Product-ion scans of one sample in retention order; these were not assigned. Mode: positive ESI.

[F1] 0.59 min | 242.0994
83.052|5.95%; 84.959|7.08%; 100.077|7.93%; 110.070|6.52%; 133.101|7.08%; 153.050|6.23%; 153.129|7.08%; 184.026|7.37%; 191.005|6.80%; 218.009|5.95%; 220.049|11.90%; 224.063|9.91%; 224.096|6.80%; 242.097|100.00%

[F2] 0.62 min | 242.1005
99.116|6.93%; 110.959|10.24%; 130.090|10.24%; 135.115|5.72%; 148.080|6.93%; 153.058|9.03%; 166.087|9.34%; 191.919|6.63%; 196.106|6.02%; 203.024|12.05%; 209.100|6.93%; 220.057|6.02%; 236.025|10.54%; 242.097|100.00%

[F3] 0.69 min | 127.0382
84.960|40.60%; 109.026|4.25%; 127.039|100.00%

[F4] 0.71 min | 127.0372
84.044|8.87%; 84.959|16.31%; 85.041|4.17%; 85.963|5.98%; 101.031|4.17%; 108.044|4.17%; 109.061|4.71%; 116.973|6.34%; 127.039|100.00%

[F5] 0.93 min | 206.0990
118.064|12.89%; 132.080|6.76%; 143.075|4.21%; 144.080|16.93%; 146.060|30.52%; 159.091|9.95%; 188.072|100.00%; 189.071|6.23%

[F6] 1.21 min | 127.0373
81.058|4.53%; 82.066|4.10%; 84.047|3.45%; 84.959|59.38%; 86.962|3.89%; 99.045|9.07%; 105.023|6.05%; 108.044|10.80%; 109.030|6.48%; 127.038|100.00%

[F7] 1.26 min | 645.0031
159.060|38.83%; 252.007|37.65%; 350.897|50.59%; 376.187|37.65%; 453.432|61.17%; 462.823|56.47%; 489.592|37.65%; 494.060|31.77%; 496.922|47.08%; 501.938|31.77%; 554.067|29.42%; 620.218|37.65%; 620.879|40.01%; 645.007|100.00%

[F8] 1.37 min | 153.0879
84.962|6.34%; 95.050|4.88%; 107.050|100.00%; 108.054|4.64%; 115.998|10.97%; 116.973|4.88%; 122.017|6.10%; 130.024|5.61%; 131.034|11.22%; 134.936|7.81%; 140.056|8.05%; 153.090|4.15%

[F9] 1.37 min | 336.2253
107.046|15.34%; 153.046|12.70%; 159.960|13.76%; 161.018|17.46%; 174.051|13.76%; 183.122|13.76%; 206.116|72.51%; 238.970|13.23%; 255.026|18.52%; 262.229|13.76%; 285.016|14.28%; 311.200|13.76%; 331.214|15.34%; 336.230|100.00%

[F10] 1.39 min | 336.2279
143.958|22.02%; 147.064|18.35%; 151.007|30.27%; 159.929|21.11%; 175.146|27.51%; 184.045|24.77%; 189.992|28.44%; 204.012|21.11%; 206.121|100.00%; 220.133|21.11%; 221.070|22.02%; 250.018|39.45%; 318.992|19.26%; 320.396|21.11%

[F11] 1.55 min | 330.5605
144.044|10.61%; 149.058|12.67%; 162.054|100.00%; 190.021|10.10%; 190.050|22.27%; 202.018|11.30%; 208.059|23.97%; 210.046|15.58%; 220.034|15.58%; 238.040|19.01%; 256.047|18.49%; 264.019|24.15%; 282.025|75.68%; 300.040|12.67%

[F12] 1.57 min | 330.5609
116.050|21.08%; 149.059|13.23%; 162.055|100.00%; 190.048|29.91%; 208.059|62.01%; 210.042|19.60%; 211.045|13.23%; 220.028|25.00%; 228.054|10.78%; 256.049|14.22%; 264.016|25.00%; 272.013|13.48%; 282.026|100.00%; 300.036|16.91%

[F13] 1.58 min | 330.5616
149.058|9.64%; 162.055|100.00%; 163.059|21.01%; 190.047|15.33%; 192.040|9.89%; 208.063|32.01%; 209.067|7.91%; 220.026|13.72%; 228.051|13.10%; 238.036|22.99%; 256.052|11.99%; 264.016|7.91%; 282.028|74.56%; 300.035|7.67%

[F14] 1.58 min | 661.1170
162.054|9.54%; 208.062|14.36%; 238.039|13.29%; 252.020|10.41%; 256.050|11.27%; 264.018|31.79%; 273.021|7.42%; 282.027|55.86%; 283.031|7.81%; 453.060|100.00%; 454.062|37.57%; 455.073|6.93%; 471.071|48.85%; 472.070|8.19%

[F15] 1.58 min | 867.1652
202.018|9.25%; 230.047|6.00%; 256.048|6.10%; 264.020|19.89%; 282.028|40.65%; 283.034|9.25%; 300.039|7.48%; 453.058|100.00%; 454.061|23.43%; 471.069|28.15%; 472.049|6.49%; 472.080|7.87%; 660.119|40.75%; 661.122|17.22%

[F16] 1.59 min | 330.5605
162.055|100.00%; 163.061|12.21%; 190.049|18.32%; 208.061|26.81%; 220.029|7.93%; 228.051|5.29%; 236.039|8.94%; 238.038|13.49%; 254.034|8.57%; 256.049|9.57%; 264.022|10.85%; 282.028|59.91%; 283.028|5.74%; 300.042|17.41%

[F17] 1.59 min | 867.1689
192.030|7.69%; 202.021|6.11%; 246.009|9.75%; 264.022|18.80%; 282.029|34.11%; 283.030|13.00%; 453.060|100.00%; 454.062|14.90%; 455.072|5.08%; 471.072|40.60%; 472.066|8.72%; 660.112|31.57%; 661.120|7.85%; 698.042|4.28%

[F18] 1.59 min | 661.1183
162.054|6.37%; 202.019|7.67%; 246.009|6.44%; 254.036|5.50%; 256.051|6.59%; 264.017|28.52%; 273.021|6.59%; 282.028|40.45%; 300.042|9.33%; 368.047|5.57%; 453.062|100.00%; 454.069|14.26%; 455.077|5.72%; 471.073|27.42%

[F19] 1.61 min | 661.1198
162.057|14.64%; 190.050|10.95%; 208.058|19.68%; 252.024|12.30%; 256.045|10.33%; 264.018|21.52%; 273.026|29.15%; 282.028|85.11%; 283.032|16.24%; 300.036|11.93%; 359.045|15.99%; 453.062|100.00%; 454.064|34.69%; 471.071|31.62%

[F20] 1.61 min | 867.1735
220.028|6.40%; 246.008|11.19%; 256.050|12.42%; 264.018|27.93%; 282.027|42.55%; 283.030|8.73%; 300.034|6.89%; 453.057|100.00%; 454.062|22.02%; 471.071|49.93%; 472.072|11.44%; 473.074|12.18%; 660.118|46.48%; 661.101|16.85%

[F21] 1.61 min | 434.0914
162.053|23.91%; 190.049|6.02%; 208.060|19.31%; 230.041|100.00%; 231.046|4.10%; 238.039|4.28%; 254.035|4.41%; 282.028|8.01%

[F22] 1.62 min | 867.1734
238.039|5.50%; 246.009|8.44%; 264.016|15.53%; 265.029|7.46%; 282.028|55.52%; 300.042|10.52%; 453.063|100.00%; 454.063|21.03%; 471.070|39.11%; 472.072|7.70%; 595.040|5.87%; 660.112|68.12%; 661.113|21.52%; 662.116|6.85%

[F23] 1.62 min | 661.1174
208.057|25.32%; 246.007|13.06%; 254.035|9.68%; 256.050|14.36%; 264.016|36.28%; 273.025|11.29%; 282.029|93.55%; 283.039|16.61%; 300.038|13.87%; 359.038|10.64%; 453.060|100.00%; 454.063|25.00%; 471.074|42.09%; 472.079|30.64%

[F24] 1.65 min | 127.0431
81.034|17.07%; 84.961|100.00%; 112.091|17.88%; 114.972|19.52%; 120.978|31.70%

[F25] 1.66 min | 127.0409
82.064|4.87%; 84.043|4.31%; 84.960|66.31%; 85.968|5.06%; 86.964|4.31%; 97.025|4.87%; 100.987|5.06%; 102.969|8.80%; 110.058|4.68%; 120.981|6.18%; 122.023|5.43%; 127.038|100.00%

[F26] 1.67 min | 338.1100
142.076|35.00%; 188.186|33.74%; 206.114|100.00%; 212.993|42.49%; 236.033|26.25%; 259.084|26.25%; 267.947|36.25%; 274.046|26.25%; 282.038|28.73%; 282.996|38.75%; 309.999|29.99%; 331.210|50.00%; 332.020|35.00%; 336.229|61.25%

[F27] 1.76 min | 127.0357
81.027|8.50%; 84.960|28.86%; 97.029|6.93%; 97.993|6.04%; 102.969|5.82%; 114.024|13.87%; 117.956|6.04%; 123.011|4.03%; 127.037|100.00%

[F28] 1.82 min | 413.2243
137.060|10.60%; 164.105|18.21%; 181.128|13.24%; 202.065|11.59%; 208.985|12.25%; 219.078|21.19%; 229.167|10.60%; 244.974|11.26%; 250.137|11.92%; 359.197|100.00%; 360.197|11.92%; 380.105|12.92%; 395.222|22.52%; 413.221|46.36%

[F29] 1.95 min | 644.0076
278.935|7.45%; 304.919|10.80%; 310.915|8.48%; 359.240|6.68%; 385.111|8.48%; 438.049|6.43%; 478.029|10.03%; 501.982|6.43%; 516.121|7.71%; 538.033|6.68%; 599.377|6.94%; 637.943|7.45%; 641.003|15.94%; 644.007|100.00%

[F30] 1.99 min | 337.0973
82.027|50.76%; 107.045|64.60%; 206.117|100.00%; 207.119|61.55%; 211.158|53.85%; 243.006|52.29%; 247.012|47.68%; 263.047|41.54%; 265.182|41.54%; 284.062|46.15%; 286.021|46.15%; 292.996|55.38%; 331.212|50.76%; 335.224|52.29%

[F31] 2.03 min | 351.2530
184.030|17.75%; 202.189|21.90%; 206.119|100.00%; 237.026|15.39%; 247.030|17.75%; 251.065|16.58%; 265.135|17.75%; 298.004|25.45%; 304.007|17.75%; 320.019|15.39%; 332.233|17.16%; 333.084|16.58%; 333.218|20.13%; 351.252|42.03%

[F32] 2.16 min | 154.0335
125.015|38.89%; 128.022|37.77%; 130.054|39.99%; 136.026|41.11%; 137.098|26.66%; 140.028|26.66%; 146.057|18.88%; 147.071|25.56%; 154.034|100.00%

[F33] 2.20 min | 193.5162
108.043|4.65%; 121.101|5.30%; 127.121|4.50%; 128.048|17.98%; 132.047|19.42%; 146.060|100.00%; 147.061|40.94%; 153.980|5.30%; 166.087|4.33%; 171.079|5.30%; 174.053|11.08%; 175.011|4.17%; 180.096|4.50%; 186.022|4.65%

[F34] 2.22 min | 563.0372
156.011|7.95%; 271.029|5.81%; 293.011|100.00%; 294.016|12.46%; 295.006|9.37%; 296.012|5.22%; 311.028|10.80%; 344.997|4.39%; 515.963|5.58%

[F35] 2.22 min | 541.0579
156.011|42.97%; 158.005|4.50%; 270.988|6.30%; 271.032|100.00%; 272.034|18.33%; 363.010|4.39%; 410.714|4.05%

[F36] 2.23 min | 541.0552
106.052|5.51%; 116.018|9.61%; 156.010|68.31%; 157.013|6.41%; 171.871|5.34%; 190.968|5.87%; 271.032|100.00%; 272.037|13.17%; 273.027|9.78%; 332.959|7.47%; 377.407|6.05%; 393.431|5.51%; 461.987|6.05%; 489.925|8.90%

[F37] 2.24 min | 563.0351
156.011|6.24%; 271.031|5.43%; 272.029|5.83%; 290.134|4.61%; 293.014|100.00%; 294.017|19.54%; 295.008|18.73%; 298.073|4.61%; 311.023|11.54%; 428.453|4.21%; 436.963|4.34%; 479.987|4.34%

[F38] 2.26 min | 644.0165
177.070|7.04%; 180.967|7.54%; 203.086|8.29%; 385.092|8.04%; 453.436|8.80%; 490.078|9.05%; 519.410|7.29%; 520.002|10.30%; 544.953|9.30%; 553.538|7.54%; 620.863|9.05%; 634.665|7.79%; 641.010|22.61%; 644.007|100.00%

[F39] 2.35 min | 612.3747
118.086|100.00%; 119.095|11.77%; 165.901|9.15%; 170.022|9.15%; 179.100|9.80%; 225.092|13.07%; 279.984|9.15%; 351.022|10.78%; 402.115|9.80%; 423.348|9.80%; 495.295|49.34%; 500.064|11.11%; 519.257|9.48%; 577.300|11.11%

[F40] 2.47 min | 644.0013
204.089|8.23%; 218.070|10.97%; 339.106|10.06%; 387.035|10.67%; 437.266|8.84%; 473.382|7.62%; 489.123|9.75%; 515.599|10.67%; 521.768|7.62%; 531.463|8.54%; 588.427|7.93%; 617.012|9.15%; 641.125|10.97%; 644.010|100.00%

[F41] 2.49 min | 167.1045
81.073|7.31%; 84.943|6.18%; 84.958|32.30%; 86.959|10.39%; 102.965|17.70%; 116.968|6.46%; 120.955|7.59%; 125.990|28.37%; 138.994|9.83%; 143.975|7.87%; 143.998|60.94%; 160.988|6.18%; 162.007|33.98%; 167.104|100.00%

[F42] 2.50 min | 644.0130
247.933|10.08%; 274.102|7.69%; 279.112|7.96%; 357.933|12.47%; 368.892|7.69%; 400.942|8.22%; 426.919|7.69%; 427.059|8.75%; 435.402|8.22%; 478.988|8.22%; 517.085|10.35%; 606.510|8.49%; 641.001|14.32%; 644.009|100.00%

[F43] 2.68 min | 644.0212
95.085|84.82%; 239.243|69.70%; 265.944|75.73%; 283.068|75.73%; 435.391|87.87%; 467.120|81.77%; 477.055|72.68%; 495.180|90.91%; 518.002|84.82%; 563.662|96.95%; 571.733|90.91%; 582.981|78.78%; 614.133|100.00%; 622.025|93.90%

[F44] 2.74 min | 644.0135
111.062|10.65%; 166.089|7.01%; 224.890|6.75%; 224.973|8.57%; 477.369|9.35%; 492.570|7.53%; 502.133|6.75%; 503.016|6.75%; 510.043|11.69%; 569.271|9.61%; 582.013|7.01%; 602.029|8.57%; 641.022|11.95%; 644.011|100.00%

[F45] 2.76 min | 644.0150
253.069|8.55%; 289.328|9.87%; 335.174|8.88%; 338.041|9.54%; 360.018|8.88%; 467.875|8.88%; 469.117|9.87%; 500.880|11.18%; 516.050|10.20%; 532.878|8.88%; 566.021|12.50%; 607.354|9.54%; 641.005|10.53%; 644.011|100.00%

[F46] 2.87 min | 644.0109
195.066|7.69%; 206.081|9.34%; 318.969|8.24%; 339.211|8.51%; 348.059|7.69%; 428.010|9.61%; 477.461|8.24%; 512.662|8.79%; 518.621|9.34%; 574.360|10.71%; 610.322|7.69%; 622.031|9.34%; 641.016|7.42%; 644.013|100.00%

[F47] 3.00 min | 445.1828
122.094|7.18%; 206.103|7.41%; 218.127|6.71%; 225.060|6.95%; 271.032|10.88%; 274.019|7.64%; 301.170|7.18%; 304.035|6.95%; 354.947|6.71%; 375.106|8.33%; 387.081|7.64%; 403.050|7.18%; 443.231|7.41%; 445.182|100.00%

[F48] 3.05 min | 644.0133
205.099|8.62%; 209.869|6.90%; 218.090|7.39%; 234.003|6.90%; 285.887|7.39%; 370.871|7.14%; 422.927|7.39%; 427.474|9.85%; 484.666|8.13%; 495.975|8.37%; 536.064|7.14%; 555.251|7.88%; 602.047|9.36%; 644.007|100.00%

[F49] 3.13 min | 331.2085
110.070|9.42%; 147.073|7.64%; 148.083|8.91%; 149.060|26.46%; 193.082|8.40%; 207.922|7.64%; 220.885|6.87%; 227.019|6.87%; 237.912|7.89%; 240.015|8.40%; 292.034|9.16%; 306.911|7.38%; 329.196|19.34%; 331.209|100.00%

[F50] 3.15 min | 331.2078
105.034|5.13%; 129.101|5.88%; 149.057|15.83%; 150.061|5.43%; 173.114|4.53%; 204.943|5.43%; 229.066|5.13%; 248.085|4.98%; 280.169|4.98%; 287.064|6.03%; 291.117|4.83%; 313.000|6.63%; 329.194|8.90%; 331.210|100.00%

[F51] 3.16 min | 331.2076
123.079|3.93%; 147.041|5.82%; 149.058|16.66%; 167.110|4.24%; 231.096|4.24%; 231.138|4.40%; 269.139|5.03%; 275.203|5.19%; 276.894|4.87%; 287.951|5.19%; 293.200|4.24%; 312.683|4.24%; 329.193|7.07%; 331.208|100.00%

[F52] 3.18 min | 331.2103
95.047|4.74%; 149.060|15.03%; 151.025|4.57%; 166.866|4.90%; 169.039|4.25%; 191.083|4.25%; 203.062|4.57%; 207.060|5.72%; 241.039|5.39%; 267.093|5.72%; 314.146|5.88%; 329.163|5.23%; 329.197|5.55%; 331.208|100.00%

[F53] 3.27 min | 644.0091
179.041|8.31%; 219.121|8.06%; 238.080|8.06%; 331.119|10.33%; 356.026|12.60%; 380.452|7.31%; 413.098|8.81%; 415.085|9.32%; 440.516|7.56%; 461.560|8.56%; 479.025|8.06%; 487.468|8.81%; 602.041|8.06%; 644.009|100.00%

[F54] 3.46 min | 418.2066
124.084|10.60%; 136.051|10.60%; 154.012|7.27%; 220.102|8.31%; 234.121|9.35%; 249.136|11.01%; 294.136|100.00%; 295.137|28.68%; 359.246|7.90%; 372.879|10.39%; 395.233|8.53%; 395.454|7.69%; 416.215|12.68%; 416.302|47.18%

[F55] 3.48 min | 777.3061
165.096|6.67%; 186.911|7.20%; 197.132|8.80%; 223.958|9.33%; 226.045|6.67%; 230.898|8.53%; 289.320|10.13%; 451.832|8.53%; 463.184|100.00%; 464.181|48.00%; 595.028|6.93%; 613.102|7.73%; 616.140|7.46%; 624.010|9.33%

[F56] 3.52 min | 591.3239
149.055|7.52%; 162.095|10.03%; 183.147|10.78%; 292.964|7.77%; 299.173|10.53%; 343.165|100.00%; 344.165|28.56%; 387.072|7.77%; 467.242|12.78%; 487.160|8.27%; 546.737|7.77%; 554.201|8.27%; 589.299|9.02%; 591.315|43.36%

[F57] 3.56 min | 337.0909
126.093|37.34%; 136.933|50.62%; 169.001|31.34%; 187.009|51.83%; 232.930|40.98%; 241.036|31.34%; 247.167|33.74%; 255.012|39.77%; 271.109|34.95%; 313.035|34.95%; 313.076|44.59%; 323.840|40.98%; 324.147|100.00%; 335.224|39.77%

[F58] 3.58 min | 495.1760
130.065|100.00%; 131.066|15.82%; 200.015|9.11%; 235.005|8.04%; 303.147|15.82%; 314.113|7.78%; 316.875|8.04%; 321.792|9.65%; 358.042|9.65%; 372.101|12.34%; 377.443|9.92%; 393.230|8.58%; 455.208|10.46%; 493.303|8.31%

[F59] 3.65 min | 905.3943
317.137|2.22%; 472.006|2.85%; 494.041|2.28%; 539.256|2.09%; 561.247|1.97%; 581.216|2.41%; 597.220|3.74%; 639.225|3.62%; 753.303|3.43%; 855.655|2.16%; 888.722|2.73%; 889.372|2.35%; 903.408|2.47%; 905.398|100.00%

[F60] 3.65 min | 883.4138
138.061|7.26%; 256.059|10.60%; 291.067|9.14%; 292.067|8.71%; 298.108|6.82%; 323.093|100.00%; 324.099|31.49%; 422.163|15.10%; 439.191|20.03%; 440.189|9.14%; 589.251|24.52%; 617.246|37.30%; 618.248|9.29%; 883.413|37.30%

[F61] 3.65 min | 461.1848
144.083|9.65%; 148.060|11.69%; 156.991|11.11%; 163.044|9.94%; 167.066|10.82%; 270.087|12.28%; 277.150|9.94%; 324.140|9.65%; 337.113|11.99%; 337.202|13.45%; 372.651|28.37%; 393.159|16.37%; 416.143|13.16%; 461.186|100.00%

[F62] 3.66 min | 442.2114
137.058|100.00%; 201.059|20.76%; 250.145|27.47%; 256.061|18.21%; 267.175|62.30%; 283.149|13.42%; 298.105|16.61%; 299.805|13.73%; 323.095|53.66%; 324.093|16.61%; 331.214|13.10%; 422.175|16.30%; 423.216|14.70%; 439.193|18.53%

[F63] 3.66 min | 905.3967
163.087|2.63%; 190.046|2.71%; 440.130|3.03%; 468.112|3.82%; 488.191|2.87%; 597.219|5.33%; 640.226|2.87%; 706.745|2.79%; 767.307|2.95%; 801.526|3.11%; 901.382|2.87%; 902.444|4.22%; 903.395|3.34%; 905.395|100.00%

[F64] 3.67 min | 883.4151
201.055|18.47%; 263.070|23.01%; 291.064|13.35%; 297.102|13.07%; 315.141|35.52%; 323.093|100.00%; 422.158|25.29%; 439.184|29.54%; 440.190|19.32%; 589.257|13.07%; 617.247|56.84%; 619.252|18.75%; 734.240|15.34%; 883.412|59.67%

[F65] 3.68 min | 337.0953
111.061|28.03%; 120.979|29.55%; 125.071|23.48%; 125.085|22.72%; 133.071|24.23%; 172.004|22.72%; 243.142|22.72%; 270.924|27.27%; 279.907|30.31%; 297.163|24.23%; 309.097|24.23%; 314.006|25.00%; 316.133|43.17%; 324.138|100.00%

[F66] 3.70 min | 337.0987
99.985|18.64%; 127.086|24.58%; 147.080|22.03%; 177.022|18.64%; 210.941|19.49%; 254.990|23.73%; 261.047|20.33%; 269.210|22.88%; 301.067|33.88%; 313.125|20.33%; 315.138|47.45%; 316.293|31.35%; 321.064|27.95%; 324.143|100.00%

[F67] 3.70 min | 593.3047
164.070|4.26%; 343.165|100.00%; 344.170|25.42%; 467.239|4.29%; 591.317|55.27%

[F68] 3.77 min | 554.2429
209.084|4.72%; 245.022|5.67%; 360.100|5.04%; 429.230|6.14%; 446.139|5.04%; 500.219|10.24%; 501.226|7.71%; 518.227|7.09%; 519.222|7.71%; 528.163|7.09%; 536.226|14.49%; 546.249|4.88%; 552.382|5.04%; 554.245|100.00%

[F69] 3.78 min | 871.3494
155.087|9.03%; 326.127|9.94%; 379.095|9.94%; 393.026|10.85%; 399.175|10.24%; 558.249|11.75%; 579.200|10.24%; 611.382|10.24%; 665.089|11.15%; 742.417|9.34%; 753.785|9.94%; 811.866|10.85%; 858.293|10.54%; 871.352|100.00%

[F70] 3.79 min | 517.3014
126.023|25.81%; 187.111|11.96%; 199.143|10.32%; 209.135|8.56%; 225.162|7.57%; 227.139|11.08%; 227.179|8.45%; 319.240|13.39%; 337.251|36.01%; 462.268|100.00%; 463.268|31.49%; 480.273|30.30%; 481.273|8.67%; 498.292|11.52%

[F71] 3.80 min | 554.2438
137.060|4.29%; 146.066|3.56%; 167.091|4.29%; 186.108|3.77%; 440.257|5.02%; 500.223|10.57%; 501.220|6.17%; 511.015|3.77%; 518.230|5.44%; 519.227|3.77%; 536.207|6.07%; 536.227|7.74%; 540.643|3.66%; 554.248|100.00%

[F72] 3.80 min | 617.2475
201.053|55.86%; 243.942|55.86%; 245.937|73.88%; 256.061|44.60%; 274.933|32.62%; 287.949|37.89%; 290.928|70.51%; 298.106|33.33%; 315.131|48.19%; 331.956|55.42%; 393.968|33.33%; 540.003|100.00%; 558.018|40.77%; 617.243|87.55%

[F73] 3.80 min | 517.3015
126.022|18.44%; 143.084|8.37%; 213.164|13.83%; 227.139|15.17%; 239.176|8.62%; 241.160|9.83%; 319.245|9.71%; 337.254|29.49%; 462.266|100.00%; 463.274|45.63%; 464.266|16.14%; 480.279|39.92%; 481.280|8.86%; 498.291|15.05%

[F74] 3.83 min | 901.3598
463.206|7.91%; 487.166|16.08%; 507.149|7.91%; 562.458|8.16%; 668.739|8.16%; 702.600|8.42%; 768.939|7.91%; 819.602|13.01%; 865.090|9.69%; 879.178|7.91%; 879.386|11.48%; 899.339|8.67%; 899.380|7.91%; 901.356|100.00%

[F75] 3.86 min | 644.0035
135.085|9.88%; 221.905|12.42%; 316.858|10.51%; 382.132|10.83%; 417.151|13.70%; 457.286|9.88%; 505.383|11.15%; 531.320|11.79%; 542.195|10.51%; 588.892|11.15%; 609.300|11.15%; 623.290|11.79%; 641.006|11.46%; 644.007|100.00%

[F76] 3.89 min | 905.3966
206.938|7.89%; 395.000|8.42%; 432.110|9.21%; 484.878|7.89%; 549.921|8.16%; 749.623|7.89%; 789.565|7.89%; 812.526|8.16%; 844.078|7.89%; 901.371|9.47%; 902.338|8.16%; 902.412|9.74%; 903.357|18.42%; 905.399|100.00%

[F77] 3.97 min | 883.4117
137.060|28.76%; 201.057|22.41%; 250.138|20.07%; 267.172|47.49%; 293.084|21.74%; 293.154|34.79%; 325.108|22.74%; 351.082|45.83%; 465.208|20.40%; 617.250|22.41%; 769.266|14.05%; 788.209|16.05%; 848.336|14.72%; 883.410|100.00%

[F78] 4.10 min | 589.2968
333.179|9.99%; 343.166|100.00%; 344.170|17.72%; 345.187|7.54%; 346.197|8.03%; 348.212|7.64%; 392.198|7.24%; 406.207|6.95%; 421.236|9.01%; 464.216|23.61%; 465.227|24.00%; 466.235|18.81%; 587.279|8.81%; 589.300|73.05%

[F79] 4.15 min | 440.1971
145.027|22.31%; 177.054|100.00%; 178.059|14.56%; 308.066|11.25%; 351.082|6.02%

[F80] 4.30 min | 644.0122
147.046|15.32%; 156.984|11.69%; 168.109|12.21%; 185.061|8.57%; 199.100|9.09%; 216.146|8.57%; 288.028|9.09%; 303.187|9.61%; 325.683|9.61%; 454.789|9.61%; 480.222|8.83%; 508.484|9.09%; 558.997|11.69%; 644.013|100.00%

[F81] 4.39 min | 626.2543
177.053|6.15%; 245.936|5.81%; 269.934|4.53%; 289.945|9.33%; 291.136|4.12%; 331.956|4.26%; 541.013|8.86%; 622.025|11.29%; 623.031|100.00%; 623.414|4.06%; 624.031|29.76%

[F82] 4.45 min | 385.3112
113.100|13.55%; 131.092|13.55%; 135.116|14.84%; 155.175|11.29%; 159.116|23.88%; 187.150|12.90%; 189.167|20.97%; 199.160|16.13%; 209.146|12.90%; 239.179|18.71%; 241.189|20.64%; 254.197|15.81%; 367.290|14.84%; 385.310|100.00%

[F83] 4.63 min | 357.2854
119.089|29.49%; 135.116|19.35%; 149.132|24.88%; 161.129|38.71%; 173.130|23.50%; 175.150|19.82%; 189.172|19.35%; 203.141|21.20%; 229.190|28.11%; 247.143|25.35%; 247.174|42.86%; 320.255|22.12%; 337.255|21.20%; 355.261|100.00%

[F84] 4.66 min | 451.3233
158.084|8.22%; 161.134|10.24%; 163.111|4.89%; 201.163|9.39%; 238.138|5.66%; 321.251|10.16%; 339.270|7.45%; 381.320|6.44%; 399.328|12.57%; 414.301|100.00%; 415.300|36.55%; 417.324|5.97%; 432.307|28.39%; 433.313|6.13%

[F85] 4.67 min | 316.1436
140.038|10.00%; 149.058|51.86%; 180.102|100.00%; 181.108|25.32%; 222.045|25.32%; 224.061|10.63%; 240.055|35.94%; 241.063|13.75%; 242.075|13.75%; 256.256|10.94%; 258.063|18.75%; 301.194|10.94%; 303.165|36.25%; 304.171|23.12%

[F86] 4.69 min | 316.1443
121.089|11.58%; 124.077|15.00%; 138.090|9.21%; 149.063|48.68%; 180.067|9.74%; 180.102|100.00%; 181.108|18.15%; 214.068|9.47%; 240.055|34.20%; 254.078|11.05%; 254.116|9.21%; 258.064|18.69%; 303.170|18.69%; 304.178|10.27%

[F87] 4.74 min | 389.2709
84.960|9.94%; 85.029|16.15%; 159.113|11.80%; 189.130|14.90%; 195.135|10.25%; 233.159|10.87%; 315.119|10.25%; 347.700|14.28%; 355.186|10.25%; 355.261|15.53%; 362.056|10.25%; 371.263|17.40%; 387.294|18.02%; 389.273|100.00%

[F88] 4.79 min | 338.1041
133.065|51.92%; 180.058|44.23%; 180.102|100.00%; 191.109|48.08%; 195.958|44.23%; 215.070|59.65%; 245.914|55.80%; 260.044|51.92%; 266.917|48.08%; 287.140|48.08%; 303.165|88.46%; 308.128|63.44%; 312.931|46.15%; 333.167|59.65%

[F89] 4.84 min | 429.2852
85.055|10.56%; 145.102|14.60%; 215.181|10.87%; 225.157|10.25%; 241.189|11.18%; 257.008|10.25%; 307.237|10.25%; 338.721|12.73%; 367.298|15.22%; 411.284|20.81%; 413.305|100.00%; 414.305|13.35%; 422.010|16.15%; 429.279|60.25%

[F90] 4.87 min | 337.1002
97.067|75.64%; 99.081|81.06%; 145.899|83.78%; 147.115|86.49%; 160.121|78.35%; 185.057|75.64%; 201.094|81.06%; 242.929|100.00%; 278.114|67.55%; 285.145|81.06%; 293.123|75.64%; 298.099|86.49%; 317.149|72.98%; 335.222|67.55%

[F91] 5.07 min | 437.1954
127.953|3.42%; 143.088|3.21%; 175.147|3.31%; 191.179|3.42%; 215.021|4.49%; 292.025|4.06%; 297.242|13.79%; 337.064|6.31%; 338.069|3.53%; 381.862|3.53%; 408.184|3.42%; 424.963|3.42%; 426.202|4.49%; 437.196|100.00%

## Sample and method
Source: Homo sapiens
MS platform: impact
This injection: method: C18 reverse phase, ESI positive, Maxis Impact HD; time: day 12; material: feces; clinical group: healthy; extract: ethanol-water (9:1)
Study: Malawi Legume Study
